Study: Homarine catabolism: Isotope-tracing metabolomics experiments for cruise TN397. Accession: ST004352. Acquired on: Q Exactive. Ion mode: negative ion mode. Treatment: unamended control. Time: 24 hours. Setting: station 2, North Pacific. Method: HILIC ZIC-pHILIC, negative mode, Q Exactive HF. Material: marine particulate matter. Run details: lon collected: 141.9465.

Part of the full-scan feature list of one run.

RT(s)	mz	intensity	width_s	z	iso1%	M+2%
387	151.0506	1.0e5	12	-	-	-
387	199.0734	9.9e4	21	-	-	-
387	125.0711	9.9e4	31	-	-	-
387	96.0444	9.6e4	36	-	-	-
387	137.0711	9.4e4	17	-	-	-
387	114.0550	9.2e4	8	-	-	-
387	229.0844	8.3e4	9	-	-	-
387	139.0616	8.2e4	17	-	-	-
387	116.0343	8.1e4	11	-	-	-
387	243.1000	7.7e4	22	-	-	-
387	164.0572	7.7e4	17	-	-	-
387	200.0574	7.1e4	26	-	-	-
387	112.0142	7.0e4	82	-	-	-
387	227.1050	7.0e4	17	-	-	-
387	237.0894	6.5e4	16	-	-	-
387	129.0296	5.5e4	28	-	-	-
387	174.0417	4.9e4	10	-	-	-
389	169.0513	6.6e4	12	-	-	-
389	116.9334	5.5e4	21	-	-	-
389	221.1547	5.4e4	38	-	-	-
389	90.9702	4.6e4	12	-	-	-
390	85.0284	3.0e5	77	-	-	-
390	251.0788	8.6e4	26	-	-	-
390	141.0006	7.1e4	68	-	-	-
391	122.0350	4.4e5	23	-	-	-
391	117.0910	4.9e4	19	-	-	-
393	115.0058	5.0e4	27	-	-	-
395	243.0624	3.5e5	19	-	-	-
395	306.0584	1.3e5	12	-	-	-
396	61.0360	9.0e4	34	-	-	-
397	169.0514	6.3e4	16	-	-	-
397	103.0291	5.0e4	8	-	-	-
398	61.0032	1.8e5	16	-	-	-
398	238.1279	6.9e4	34	-	-	-
398	157.0114	5.2e4	12	-	-	-
399	108.0445	6.2e4	22	-	-	-
399	78.9848	6.1e4	12	-	-	-
399	116.0343	4.9e4	16	-	-	-
399	215.1048	4.9e4	11	-	-	-
399	119.0605	1.6e5	6	-	-	-
399	98.0349	1.5e5	11	-	-	-
399	158.0716	9.0e4	9	-	-	-
399	176.0934	5.9e4	12	-	-	-
399	205.0729	5.6e4	10	-	-	-
399	61.0430	5.5e4	7	-	-	-
399	93.0276	4.8e4	18	-	-	-
400	171.1384	5.5e4	15	-	-	-
402	154.9466	1.0e5	37	-	-	-
402	78.9177	5.4e4	27	-	-	-
402	139.9372	5.2e4	14	-	-	-
404	159.0767	1.0e5	35	-	-	-
404	83.0433	5.4e4	11	-	-	-
405	105.0447	5.1e5	6	-	-	-
405	172.9573	3.3e5	28	-	-	-
405	248.7665	5.6e4	11	-	-	-
405	211.0735	4.9e4	16	-	-	-
408	128.0343	3.9e5	5	-	-	-
408	100.0029	5.5e4	22	-	-	-
409	61.0367	7.4e4	22	-	-	-
409	109.9409	6.5e4	41	-	-	-
410	169.0976	2.3e5	101	-	-	-
410	94.0036	8.5e4	13	-	-	-
410	93.0447	6.0e4	25	-	-	-
410	81.0447	5.6e5	21	-	-	-
410	105.0447	5.3e5	7	-	-	-
410	107.0433	5.0e5	6	1	8	-
410	132.0194	5.3e4	6	-	-	-
410	131.0434	4.9e4	9	-	-	-
411	126.0662	6.4e4	12	-	-	-
411	129.0299	4.9e4	5	-	-	-
412	112.0395	8.7e4	6	-	-	-
412	141.0661	4.7e4	4	-	-	-
413	213.0731	6.2e4	6	-	-	-
414	116.9275	1.3e5	52	-	-	-
414	96.0193	4.8e4	16	-	-	-
415	105.0448	5.9e5	12	-	-	-
415	140.9852	7.0e4	5	-	-	-
416	61.0019	1.5e5	16	-	-	-
416	61.0102	7.1e4	34	-	-	-
416	68.0242	5.0e4	8	-	-	-
417	336.3278	5.1e4	8	-	-	-
420	125.9898	1.3e5	11	-	-	-
420	298.9571	1.2e5	26	-	-	-
420	146.9725	5.8e4	8	-	-	-
420	116.9335	4.6e4	5	-	-	-
420	135.0303	2.6e5	17	-	-	-
420	146.0464	5.9e4	10	-	-	-
421	106.9798	2.4e5	7	-	-	-
422	336.0798	9.8e4	20	-	-	-
422	96.0444	7.9e4	27	-	-	-
422	213.0892	7.4e4	26	-	-	-
422	179.0569	7.3e4	6	-	-	-
422	122.9748	7.1e4	11	-	-	-
422	155.0356	6.1e4	32	-	-	-
422	93.0276	5.5e4	20	-	-	-
422	139.0616	5.4e4	14	-	-	-
423	95.0240	3.8e5	36	-	-	-
423	79.9562	3.0e5	17	-	-	-
423	272.9725	8.2e4	8	-	-	-
423	125.0711	4.9e4	11	-	-	-
424	112.0394	6.3e4	29	-	-	-
424	141.0007	5.9e4	28	-	-	-
425	90.0087	2.9e5	25	-	-	-
425	80.0107	5.3e4	19	-	-	-
425	176.0824	5.3e4	26	-	-	-
425	99.0553	4.9e4	15	-	-	-
425	82.9599	4.9e4	13	-	-	-
425	169.0514	4.7e4	7	-	-	-
426	159.0292	2.1e5	17	-	-	-
426	61.0271	1.0e5	16	-	-	-
428	150.0301	6.2e4	41	-	-	-
429	337.9064	6.0e4	24	-	-	-
430	81.0447	5.0e5	14	-	-	-
430	112.0507	9.6e4	6	-	-	-
430	225.0893	8.3e4	20	-	-	-
430	68.0243	7.6e4	9	-	-	-
430	178.0616	7.0e4	10	-	-	-
430	117.0448	6.4e4	32	-	-	-
430	149.0825	5.8e4	5	-	-	-
431	148.0430	1.4e5	23	-	-	-
431	150.0165	7.2e4	15	-	-	-
431	189.0884	5.2e4	7	-	-	-
431	61.0271	9.2e4	22	-	-	-
431	302.0010	6.9e4	16	-	-	-
432	239.1402	5.8e4	43	-	-	-
433	61.0018	2.7e5	4	-	-	-
434	226.0835	7.6e4	17	-	-	-
434	129.0548	6.2e4	15	-	-	-
436	113.0346	1.3e5	69	-	-	-
436	146.0545	6.2e4	21	-	-	-
436	116.0343	4.6e4	33	-	-	-
437	95.9791	5.0e5	52	-	-	-
437	109.0050	1.5e5	15	-	-	-
438	168.0495	1.4e5	135	-	-	-
438	93.0447	6.2e4	18	-	-	-
438	169.0514	5.8e4	21	-	-	-
438	203.0935	5.8e4	18	-	-	-
438	248.7663	5.8e4	9	-	-	-
438	94.9307	5.0e4	9	-	-	-
440	61.9695	5.2e4	4	-	-	-
444	81.0447	4.7e5	13	-	-	-
444	108.0386	9.3e4	10	-	-	-
444	213.0892	7.1e4	8	-	-	-
444	115.0292	6.2e4	36	-	-	-
444	193.0728	5.1e4	13	-	-	-
446	61.0175	4.3e5	5	-	-	-
446	85.0396	6.4e4	28	-	-	-
446	82.9598	5.3e4	21	-	-	-
446	157.0115	5.3e4	15	-	-	-
447	94.0036	8.1e4	20	-	-	-
447	154.0614	6.1e4	5	-	-	-
447	178.0617	5.7e4	11	-	-	-
448	90.0087	2.5e5	9	-	-	-
448	179.0568	6.1e4	7	-	-	-
449	293.1765	5.0e4	50	-	-	-
449	176.0825	5.0e4	28	-	-	-
450	326.0589	5.3e4	14	-	-	-
451	137.9397	2.2e5	99	-	-	-
451	122.9748	7.2e4	16	-	-	-
452	96.9764	3.5e5	117	-	-	-
453	162.0415	2.9e5	23	-	-	-
454	76.9869	3.5e5	5	-	-	-
454	188.0575	8.2e4	30	-	-	-
454	142.0402	5.8e4	11	-	-	-
454	61.0102	5.6e4	20	-	-	-
455	129.0185	4.7e4	10	-	-	-
456	93.0196	5.3e4	5	-	-	-
456	146.0455	5.0e4	17	-	-	-
459	155.0819	1.3e5	15	-	-	-
459	61.0267	8.8e4	15	-	-	-
459	84.0443	5.1e4	17	-	-	-
460	170.9963	8.8e4	49	-	-	-
460	93.0447	7.1e4	8	-	-	-
461	172.9574	3.9e5	16	-	-	-
462	135.0667	2.6e5	4	-	-	-
462	200.0938	1.5e5	5	-	-	-
462	184.0625	1.4e5	6	-	-	-
462	179.0565	1.3e5	4	-	-	-
462	174.0780	1.3e5	5	-	-	-
462	216.0891	1.2e5	11	-	-	-
462	61.0358	1.2e5	30	-	-	-
462	138.0301	9.5e4	19	-	-	-
462	203.0935	7.4e4	11	-	-	-
462	96.0444	6.6e4	14	-	-	-
462	189.0883	5.2e4	5	-	-	-
462	239.1064	4.9e4	43	-	-	-
462	126.0300	4.7e4	13	-	-	-
463	154.9466	1.0e5	17	-	-	-
463	100.0029	6.3e4	40	-	-	-
463	471.9441	5.3e4	9	-	-	-
464	235.9537	6.8e4	13	-	-	-
464	157.0115	4.8e4	9	-	-	-
465	302.0010	1.2e5	12	-	-	-
466	180.0523	7.8e4	11	-	-	-
467	76.9869	2.2e5	6	-	-	-
467	95.9750	7.8e4	34	-	-	-
468	114.9352	6.1e4	15	-	-	-
470	203.0824	1.2e5	14	-	-	-
470	121.0591	5.5e4	17	-	-	-
470	191.0571	5.1e4	17	-	-	-
471	213.0893	6.3e4	8	-	-	-
471	142.9163	5.5e5	5	-	-	-
473	204.0890	5.8e4	7	-	-	-
473	117.0195	5.7e4	9	-	-	-
473	147.0304	5.2e4	9	-	-	-
474	78.9657	7.1e4	123	-	-	-
474	144.9745	4.8e4	4	-	-	-
476	141.0006	6.4e4	32	-	-	-
476	142.0402	5.2e4	10	-	-	-
476	305.6798	4.9e4	13	-	-	-
477	222.7646	6.0e4	20	-	-	-
480	183.0671	6.8e4	11	-	-	-
480	227.0706	5.3e4	12	-	-	-
481	107.0434	5.1e5	24	-	-	-
481	93.0335	3.2e5	224	-	-	-
481	123.6184	6.7e4	9	-	-	-
482	102.0550	2.6e5	74	-	-	-
482	203.0937	8.4e4	9	-	-	-
482	213.0736	7.8e4	13	-	-	-
483	195.9975	3.0e5	12	-	-	-
483	301.6835	1.1e5	48	-	-	-
483	138.0221	8.1e4	16	-	-	-
483	77.9685	7.9e4	37	-	-	-
483	248.7663	5.8e4	7	-	-	-
484	96.9838	1.3e5	63	-	-	-
484	88.0393	9.0e4	11	-	-	-
484	171.1384	5.4e4	18	-	-	-
485	66.0085	5.7e5	6	-	-	-
485	111.0554	4.7e5	18	-	-	-
485	147.0669	4.6e5	4	-	-	-
485	108.0193	3.7e5	9	-	-	-
485	135.0668	3.5e5	4	-	-	-
485	160.0623	3.2e5	5	-	-	-
485	162.0666	3.2e5	6	-	-	-
485	90.0087	3.1e5	13	-	-	-
485	84.0193	2.8e5	7	-	-	-
485	93.0083	2.7e5	14	-	-	-
485	184.0625	2.4e5	4	-	-	-
485	173.0828	2.4e5	4	-	-	-
485	172.9573	2.3e5	5	-	-	-
485	125.0347	2.3e5	10	-	-	-
485	189.0778	2.3e5	8	-	-	-
485	202.0732	2.1e5	8	-	-	-
485	172.0623	2.0e5	8	-	-	-
485	67.0290	1.9e5	29	-	-	-
485	200.0938	1.7e5	4	-	-	-
485	160.0509	1.6e5	9	-	-	-
485	133.0398	1.5e5	15	-	-	-
485	216.0891	1.5e5	3	-	-	-
485	187.0621	1.4e5	6	-	-	-
485	152.0458	1.3e5	6	-	-	-
485	127.0504	1.3e5	9	-	-	-
485	158.0465	1.2e5	8	-	-	-
485	164.0459	1.1e5	12	-	-	-
485	138.0301	1.1e5	14	-	-	-
485	110.0237	1.0e5	20	-	-	-
485	151.0619	8.5e4	10	-	-	-
485	191.0933	7.7e4	14	-	-	-
486	303.8869	2.1e5	14	-	-	-
486	80.9534	2.0e5	12	-	-	-
486	78.9541	1.8e5	26	-	-	-
486	279.9202	1.7e5	9	-	-	-
486	235.1213	6.1e4	16	-	-	-
487	197.9955	2.8e5	12	-	-	-
487	277.9224	2.1e5	13	-	-	-
488	94.9127	1.2e5	8	-	-	-
488	275.9243	1.1e5	13	-	-	-
488	82.9598	6.2e4	36	-	-	-
489	174.9062	1.4e5	46	-	-	-
489	80.9290	1.3e5	33	-	-	-
489	358.8742	6.7e4	7	-	-	-
489	154.0866	5.7e4	8	-	-	-
490	100.9846	1.2e5	64	-	-	-
490	347.0002	1.0e5	11	-	-	-
491	266.0899	1.9e5	13	-	-	-
491	80.9022	1.3e5	24	-	-	-
491	160.0621	1.1e5	5	-	-	-
491	78.9046	1.0e5	29	-	-	-
491	200.0938	7.8e4	5	-	-	-
491	98.0350	6.8e4	5	-	-	-
491	94.9307	5.7e4	5	-	-	-
491	356.8761	5.2e4	8	-	-	-
492	78.8808	2.5e5	15	-	-	-
492	178.8436	2.2e5	43	-	-	-
492	88.0029	1.3e5	45	-	-	-
493	135.0303	1.6e5	19	-	-	-
493	61.0269	1.2e5	21	-	-	-
493	78.9051	9.4e4	25	-	-	-
493	158.8443	8.8e4	23	-	-	-
493	216.0890	7.7e4	9	-	-	-
493	284.2680	6.6e4	10	-	-	-
494	180.8265	1.9e5	24	-	-	-
494	78.9552	1.2e5	16	-	-	-
494	87.0188	1.1e5	29	-	-	-
494	190.0730	8.4e4	6	-	-	-
494	227.0710	5.8e4	9	-	-	-
495	182.8245	3.7e5	34	-	-	-
495	63.9995	1.4e5	38	-	-	-
495	214.0807	8.7e4	40	-	-	-
495	256.2364	7.5e4	12	-	-	-
496	160.8423	2.2e5	24	-	-	-
496	101.0232	5.1e4	7	-	-	-
497	184.8224	1.6e5	33	-	-	-
497	80.9296	1.1e5	13	-	-	-
497	129.0912	1.0e5	24	-	-	-
497	290.0072	8.7e4	47	-	-	-
497	141.0007	6.9e4	19	-	-	-
498	301.8892	2.1e5	4	-	-	-
498	218.8960	1.3e5	19	-	-	-
498	162.8402	1.1e5	23	-	-	-
498	138.0220	8.4e4	19	-	-	-
498	305.6796	8.2e4	15	-	-	-
499	95.9791	6.0e5	77	-	-	-
499	177.8690	7.9e4	16	-	-	-
499	187.0621	7.6e4	4	-	-	-
500	61.1150	3.1e5	17	-	-	-
500	138.0664	2.3e5	4	-	-	-
500	180.8416	1.9e5	44	-	-	-
500	98.0349	1.0e5	8	-	-	-
500	292.0051	9.9e4	32	-	-	-
500	160.0622	9.0e4	11	-	-	-
500	80.9546	8.8e4	7	-	-	-
500	76.0029	8.5e4	8	-	-	-
500	91.0389	7.2e4	10	-	-	-
500	264.7368	5.8e4	19	-	-	-
501	96.9764	4.5e5	107	-	-	-
501	253.8839	1.0e5	28	-	-	-
502	156.9970	1.6e5	11	-	-	-
502	216.8981	7.0e4	12	-	-	-
502	79.9562	6.6e4	8	-	-	-
503	80.9026	1.0e5	14	-	-	-
503	78.9658	6.6e4	9	-	-	-
503	78.7371	6.4e4	9	-	-	-
504	152.9951	2.6e5	10	-	-	-
504	303.6816	1.6e5	19	-	-	-
504	107.0371	9.7e4	52	-	-	-
504	222.7646	6.4e4	8	-	-	-
505	90.9702	1.5e5	56	-	-	-
505	78.9306	1.1e5	33	-	-	-
505	94.9127	8.2e4	19	-	-	-
505	220.8940	6.5e4	18	-	-	-
505	76.9869	2.5e5	8	-	-	-
505	73.0158	8.1e4	29	-	-	-
505	119.0605	7.7e4	11	-	-	-
505	84.0273	7.7e4	11	-	-	-
505	216.0890	5.4e4	6	-	-	-
506	96.9106	1.0e5	36	-	-	-
506	213.0732	8.9e4	16	-	-	-
506	162.0778	8.0e4	6	-	-	-
506	152.0458	7.9e4	27	-	-	-
506	135.0303	6.9e4	14	-	-	-
508	190.0730	9.8e4	11	-	-	-
508	133.0592	8.3e4	31	-	-	-
509	61.0360	1.4e5	37	-	-	-
509	176.9041	1.2e5	38	-	-	-
510	101.0346	5.6e4	10	-	-	-
511	61.0039	1.2e5	16	-	-	-
511	61.0271	1.0e5	18	-	-	-
511	284.2680	6.2e4	23	-	-	-
512	61.0018	2.4e5	7	-	-	-
512	136.0395	1.1e5	13	-	-	-
512	214.0806	7.4e4	9	-	-	-
512	305.6797	6.3e4	18	-	-	-
513	160.0509	9.8e4	18	-	-	-
513	61.0367	8.8e4	11	-	-	-
513	135.0554	8.4e4	57	-	-	-
513	332.8598	6.6e4	30	-	-	-
513	139.0504	5.7e4	7	-	-	-
513	210.0593	5.5e4	10	-	-	-
514	61.0175	5.4e5	5	-	-	-
514	78.8808	1.0e5	7	-	-	-
514	80.8773	1.0e5	7	-	-	-
514	358.8736	6.7e4	12	-	-	-
514	80.9536	6.5e4	7	-	-	-
514	79.9562	5.5e4	48	-	-	-
514	216.8978	5.5e4	7	-	-	-
514	100.0029	5.2e4	43	-	-	-
515	225.0892	6.0e4	12	-	-	-
516	255.8818	8.9e4	34	-	-	-
517	114.9352	5.5e4	7	-	-	-
518	303.8868	1.6e5	16	-	-	-
518	78.9657	6.5e4	30	-	-	-
518	142.0402	6.4e4	9	-	-	-
518	74.9927	1.2e5	58	-	-	-
518	98.0349	6.7e4	18	-	-	-
518	230.9522	6.6e4	14	-	-	-
518	82.9598	6.3e4	34	-	-	-
519	61.0106	5.0e4	8	-	-	-
521	154.0867	5.5e4	23	-	-	-
522	90.9702	1.6e5	30	-	-	-
522	256.2365	8.2e4	18	-	-	-
523	61.9982	1.3e5	36	-	-	-
523	61.0270	7.2e4	7	-	-	-
523	95.0604	6.1e4	37	-	-	-
524	101.0346	5.4e4	47	-	-	-
524	150.0300	5.2e4	29	-	-	-
525	172.9573	1.7e5	23	-	-	-
525	242.0785	1.1e5	11	-	-	-
526	61.0268	7.6e4	5	-	-	-
526	71.0127	7.5e4	33	-	-	-
